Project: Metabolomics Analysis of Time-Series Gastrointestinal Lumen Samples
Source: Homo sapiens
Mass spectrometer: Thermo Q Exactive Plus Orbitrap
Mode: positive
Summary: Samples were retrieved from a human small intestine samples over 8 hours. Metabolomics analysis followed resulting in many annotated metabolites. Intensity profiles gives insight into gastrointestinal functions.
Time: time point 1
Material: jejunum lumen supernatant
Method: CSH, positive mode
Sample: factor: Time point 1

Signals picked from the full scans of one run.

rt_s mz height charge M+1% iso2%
591 372.048 1.0e5 - - -
592 197.168 8.8e4 - - -
593 602.862 1.2e5 - - -
593 449.155 1.2e5 - - -
593 708.825 9.4e4 - - -
593 366.374 1.4e5 - - -
593 214.113 1.2e5 - - -
593 124.087 1.1e5 - - -
593 132.139 9.5e4 - - -
594 198.197 1.4e5 - - -
594 214.068 2.3e5 - - -
594 321.261 1.9e5 - - -
594 422.883 1.8e5 - - -
594 304.262 1.6e5 - - -
594 802.814 1.0e5 - - -
595 181.170 1.4e5 - - -
595 186.054 8.4e4 - - -
595 702.866 1.5e5 - - -
595 196.222 8.8e4 - - -
595 228.233 8.6e4 - - -
596 214.109 3.2e5 - - -
596 196.156 9.5e4 - - -
596 140.998 1.2e5 - - -
596 149.060 9.7e4 - - -
597 213.229 1.6e5 - - -
597 217.099 1.0e5 - - -
598 214.037 3.7e5 - - -
598 214.116 1.8e5 - - -
598 278.249 9.0e4 - - -
599 360.325 1.0e5 - - -
599 532.860 9.1e4 - - -
600 318.242 4.7e5 - - -
600 626.351 1.7e5 - - -
600 252.233 1.1e5 - - -
600 469.331 1.6e5 - - -
600 214.064 1.5e5 - - -
600 431.240 1.0e5 - - -
600 454.295 8.3e4 - - -
601 158.036 1.0e5 - - -
601 198.134 9.0e4 - - -
602 173.079 2.7e5 - - -
602 352.247 1.7e5 - - -
602 172.134 1.1e5 - - -
602 142.160 1.2e5 - - -
602 416.375 9.7e4 - - -
603 401.375 9.7e4 - - -
603 228.234 8.7e4 - - -
603 197.168 9.6e4 - - -
604 196.160 1.6e5 - - -
604 158.020 1.3e5 - - -
604 682.808 1.0e5 - - -
604 257.169 1.0e5 - - -
604 215.106 1.2e5 - - -
604 132.139 9.5e4 - - -
604 160.032 1.1e5 - - -
605 702.866 1.2e5 - - -
605 449.156 8.7e4 - - -
605 922.776 1.7e5 - - -
605 218.152 1.2e5 - - -
605 292.227 1.2e5 - - -
605 122.097 1.0e5 - - -
605 223.217 8.8e4 - - -
605 489.894 7.5e4 - - -
607 214.957 1.9e5 - - -
607 344.867 9.7e4 - - -
607 156.139 9.2e4 - - -
607 233.123 9.1e4 - - -
608 214.113 1.6e5 - - -
608 214.037 3.6e5 - - -
608 198.197 1.3e5 - - -
609 142.004 4.2e5 - - -
609 624.850 1.2e5 - - -
609 217.099 8.3e4 - - -
609 214.064 9.7e4 - - -
610 196.181 1.6e5 - - -
610 566.891 1.5e5 - - -
610 260.095 9.8e4 - - -
611 215.106 1.1e5 - - -
611 196.222 9.1e4 - - -
611 130.162 1.8e5 - - -
611 214.125 9.6e4 - - -
611 264.930 9.4e4 - - -
611 917.821 8.4e4 - - -
612 546.833 1.4e5 - - -
612 227.207 1.7e5 - - -
612 321.261 1.4e5 - - -
612 170.028 1.2e5 - - -
612 524.845 1.0e5 - - -
613 196.181 1.5e5 - - -
613 922.775 1.4e5 - - -
613 178.123 1.2e5 - - -
613 336.231 8.3e4 - - -
614 180.103 1.6e5 - - -
614 268.228 1.2e5 - - -
614 128.954 1.1e5 - - -
614 776.814 9.5e4 - - -
614 220.168 1.0e5 - - -
615 138.092 9.1e4 - - -
615 334.236 2.0e5 - - -
615 214.054 1.4e5 - - -
615 278.894 1.2e5 - - -
615 854.830 1.1e5 - - -
615 877.728 1.1e5 - - -
615 548.469 9.2e4 - - -
615 548.830 8.9e4 - - -
616 734.826 1.1e5 - - -
617 760.825 1.1e5 - - -
617 215.036 8.8e4 - - -
617 252.233 8.4e4 - - -
617 186.222 2.0e5 - - -
618 263.238 9.8e4 - - -
619 214.036 4.4e5 - - -
619 214.068 1.9e5 - - -
619 634.878 1.0e5 - - -
619 478.845 1.5e5 - - -
619 276.200 8.5e4 - - -
619 140.998 1.3e5 - - -
619 456.858 9.1e4 - - -
620 214.116 1.6e5 - - -
620 214.059 7.9e4 - - -
621 218.085 1.8e5 - - -
621 155.155 1.1e5 - - -
621 256.047 9.3e4 - - -
621 422.328 1.6e5 - - -
621 744.854 1.5e5 - - -
621 558.859 9.0e4 - - -
622 130.163 1.6e5 - - -
622 588.821 1.5e5 - - -
622 350.232 9.5e4 - - -
622 187.058 2.9e5 - - -
622 214.063 1.4e5 - - -
622 198.237 8.7e4 - - -
623 214.109 3.0e5 - - -
623 360.325 1.3e5 - - -
623 158.020 1.3e5 - - -
623 159.027 1.3e5 - - -
623 682.808 1.0e5 - - -
624 214.120 8.7e4 - - -
624 157.992 9.5e4 - - -
624 186.054 8.6e4 - - -
624 359.328 8.4e4 - - -
625 237.077 1.7e5 - - -
625 257.169 1.0e5 - - -
626 223.217 9.7e4 - - -
626 360.325 9.7e4 - - -
626 160.032 8.1e4 - - -
627 158.035 1.4e5 - - -
627 786.842 1.2e5 - - -
627 215.106 1.2e5 - - -
627 197.168 1.2e5 - - -
627 228.233 9.4e4 - - -
628 158.064 9.5e4 - - -
628 416.374 9.5e4 - - -
628 196.219 9.3e4 - - -
629 142.001 7.7e4 - - -
630 238.069 9.6e4 - - -
630 196.221 8.9e4 - - -
630 140.069 1.0e5 - - -
630 801.697 8.2e4 - - -
631 281.268 1.4e5 - - -
631 489.894 7.8e4 - - -
632 217.099 9.1e4 - - -
632 304.262 1.8e5 - - -
632 140.998 1.2e5 - - -
632 666.838 1.1e5 - - -
632 319.245 9.4e4 - - -
633 354.896 1.5e5 - - -
633 827.712 9.5e4 - - -
634 214.116 1.3e5 - - -
634 142.160 1.0e5 - - -
634 167.035 9.9e4 - - -
635 233.122 8.6e4 - - -
635 214.064 2.0e5 - - -
635 214.120 1.4e5 - - -
635 853.728 1.1e5 - - -
636 130.187 7.6e4 - - -
636 385.348 4.3e5 1 29 -
636 1532.288 1.9e5 1 81 51
636 220.052 1.6e5 - - -
636 199.183 8.2e4 - - -
637 794.617 4.8e5 1 36 -
637 774.691 2.9e5 - - -
637 813.710 1.5e5 - - -
637 367.337 3.2e5 1 16 -
637 1168.922 2.0e5 - - -
637 124.087 1.1e5 - - -
638 213.228 1.8e5 - - -
638 130.162 1.7e5 - - -
638 780.648 1.1e5 - - -
638 196.120 1.1e5 - - -
638 595.511 1.0e5 - - -
638 264.929 9.8e4 - - -
638 130.165 7.7e4 - - -
638 140.127 1.3e5 - - -
638 363.931 9.9e4 - - -
639 879.744 1.6e5 - - -
639 466.887 1.5e5 - - -
639 158.035 1.4e5 - - -
639 215.106 1.3e5 - - -
639 196.220 1.0e5 - - -
640 214.113 2.2e5 - - -
640 346.882 1.2e5 - - -
640 209.202 1.9e5 - - -
640 291.244 1.6e5 - - -
640 257.169 9.1e4 - - -
640 776.814 9.0e4 - - -
641 372.048 1.0e5 - - -
641 379.918 9.2e4 - - -
641 619.508 3.1e5 - - -
642 196.160 1.5e5 - - -
642 199.182 1.2e5 - - -
642 256.047 8.9e4 - - -
642 1169.924 1.2e5 - - -
642 196.122 9.6e4 - - -
642 215.152 9.1e4 - - -
644 1532.287 1.8e5 1 116 65
644 813.710 1.6e5 - - -
644 196.181 1.5e5 - - -
644 413.253 8.5e4 - - -
644 1167.919 3.7e5 1 59 -
644 799.695 3.0e5 - - -
644 828.747 2.2e5 1 71 -
644 620.511 1.5e5 - - -
645 498.903 3.0e5 - - -
645 478.845 1.8e5 - - -
645 354.896 1.7e5 - - -
645 422.328 1.5e5 - - -
645 214.058 9.7e4 - - -
645 285.291 9.4e4 - - -
645 141.139 8.6e4 - - -
646 159.027 1.5e5 - - -
646 142.160 1.2e5 - - -
646 213.192 9.5e4 - - -
646 130.164 1.3e5 - - -
646 196.178 1.1e5 - - -
646 257.169 1.0e5 - - -
646 437.330 7.8e4 - - -
647 214.065 1.8e5 - - -
647 214.120 1.4e5 - - -
647 160.032 9.9e4 - - -
648 378.299 1.2e5 - - -
648 196.221 8.0e4 - - -
648 225.210 5.1e5 - - -
648 490.871 1.5e5 - - -
648 196.160 1.5e5 - - -
649 124.087 9.7e4 - - -
649 252.047 2.5e5 - - -
649 214.068 1.9e5 - - -
649 196.121 1.0e5 - - -
649 319.245 9.7e4 - - -
650 214.109 2.8e5 - - -
650 278.249 1.1e5 - - -
650 381.299 1.1e5 - - -
650 215.036 1.0e5 - - -
651 172.134 1.3e5 - - -
651 469.330 1.3e5 - - -
651 181.170 1.2e5 - - -
651 350.231 9.7e4 - - -
651 214.957 1.9e5 - - -
651 213.229 1.8e5 - - -
651 140.069 1.0e5 - - -
651 211.194 2.7e5 - - -
651 196.180 1.6e5 - - -
651 534.453 1.4e5 - - -
651 414.870 9.9e4 - - -
652 321.261 1.4e5 - - -
653 196.222 8.4e4 - - -
653 524.845 9.5e4 - - -
653 359.328 8.2e4 - - -
654 352.899 4.6e5 - - -
654 196.181 1.5e5 - - -
654 218.152 1.3e5 - - -
654 292.227 1.1e5 - - -
654 854.830 1.1e5 - - -
654 177.022 9.4e4 - - -
655 214.121 1.1e5 - - -
655 257.169 1.1e5 - - -
655 157.991 1.1e5 - - -
655 268.228 9.3e4 - - -
656 530.862 2.5e5 - - -
656 626.351 1.7e5 - - -
656 332.221 9.8e4 - - -
656 237.077 1.8e5 - - -
656 304.262 1.7e5 - - -
656 532.860 1.0e5 - - -
656 214.125 1.0e5 - - -
656 214.056 9.9e4 - - -
656 360.325 9.6e4 - - -
656 855.744 1.7e5 - - -
656 776.813 9.2e4 - - -
656 238.068 8.7e4 - - -
657 829.728 1.7e5 1 33 -
658 214.114 1.6e5 - - -
658 214.071 3.1e5 - - -
658 214.116 1.9e5 - - -
658 882.764 1.7e5 - - -
658 354.896 1.6e5 - - -
659 876.804 1.6e5 - - -
659 907.776 1.5e5 - - -
659 850.788 1.4e5 - - -
659 824.774 1.3e5 - - -
659 128.954 1.2e5 - - -
659 381.299 1.1e5 - - -
659 263.238 9.1e4 - - -
659 366.374 1.3e5 - - -
660 214.068 1.8e5 - - -
660 158.020 1.6e5 - - -
660 881.761 1.7e5 - - -
660 196.160 1.6e5 - - -
660 844.802 1.1e5 - - -
660 908.778 9.8e4 - - -
660 372.048 9.5e4 - - -
660 278.249 9.4e4 - - -
660 451.363 8.6e4 - - -
661 243.943 1.3e5 - - -
661 548.831 1.0e5 - - -
661 600.848 1.3e5 - - -
661 750.796 1.0e5 - - -
661 227.956 1.0e5 - - -
661 682.808 1.0e5 - - -
662 217.105 3.4e5 - - -
662 410.858 1.8e5 - - -
662 344.867 8.3e4 - - -
662 694.835 9.2e4 - - -
663 346.882 1.1e5 - - -
663 196.220 1.1e5 - - -
663 285.291 9.1e4 - - -
663 692.837 2.0e5 - - -
663 200.193 1.7e5 - - -
663 546.833 1.3e5 - - -
664 804.549 2.9e5 - - -
664 334.236 2.2e5 - - -
664 352.247 2.0e5 - - -
664 140.127 1.1e5 - - -
664 319.245 1.0e5 - - -
664 158.064 9.1e4 - - -
664 158.035 1.4e5 - - -
664 666.838 1.3e5 - - -
664 481.400 1.1e5 - - -
664 121.029 9.2e4 - - -
665 160.015 1.5e5 - - -
665 180.103 1.6e5 - - -
665 252.233 1.0e5 - - -
666 196.181 1.7e5 - - -
666 199.184 8.7e4 - - -
666 220.168 8.6e4 - - -
666 236.168 1.5e5 - - -
667 161.007 1.1e5 - - -
667 214.119 2.1e5 - - -
667 152.144 1.1e5 - - -
668 138.092 1.1e5 - - -
668 302.142 1.8e5 - - -
668 942.779 1.7e5 1 66 -
668 506.422 9.5e4 - - -
669 192.139 2.3e5 - - -
669 213.229 1.5e5 - - -
669 938.908 1.5e5 - - -
669 1265.069 3.5e5 1 77 -
669 911.878 2.1e5 - - -
669 214.113 1.9e5 - - -
669 582.553 1.8e5 - - -
669 910.863 1.5e5 - - -
669 217.455 1.5e5 - - -
669 952.924 1.3e5 - - -
669 218.694 1.1e5 - - -
669 217.706 1.1e5 - - -
670 228.197 9.4e4 - - -
671 372.048 1.1e5 - - -
671 228.233 1.1e5 - - -
672 213.233 1.4e5 - - -
672 310.239 1.1e5 - - -
672 398.899 1.1e5 - - -
672 363.931 9.8e4 - - -
672 803.546 3.7e5 - - -
672 172.207 3.1e5 - - -
672 430.245 2.6e5 - - -
672 534.874 1.5e5 - - -
672 854.829 1.3e5 - - -
672 378.299 1.2e5 - - -
673 424.898 1.5e5 - - -
673 198.134 8.7e4 - - -
674 167.155 2.1e5 - - -
674 257.169 1.0e5 - - -
674 384.368 9.1e4 - - -
674 142.004 4.4e5 - - -
674 210.059 1.5e5 - - -
674 214.116 1.4e5 - - -
674 422.328 1.3e5 - - -
674 124.087 9.5e4 - - -
675 410.858 2.1e5 - - -
675 546.833 1.8e5 - - -
675 214.120 1.4e5 - - -
675 319.245 1.1e5 - - -
675 1051.869 9.0e4 - - -
676 381.299 9.7e4 - - -
676 213.229 1.9e5 - - -
676 214.958 1.9e5 - - -
677 264.929 8.9e4 - - -
677 140.998 1.2e5 - - -
677 480.842 1.2e5 - - -
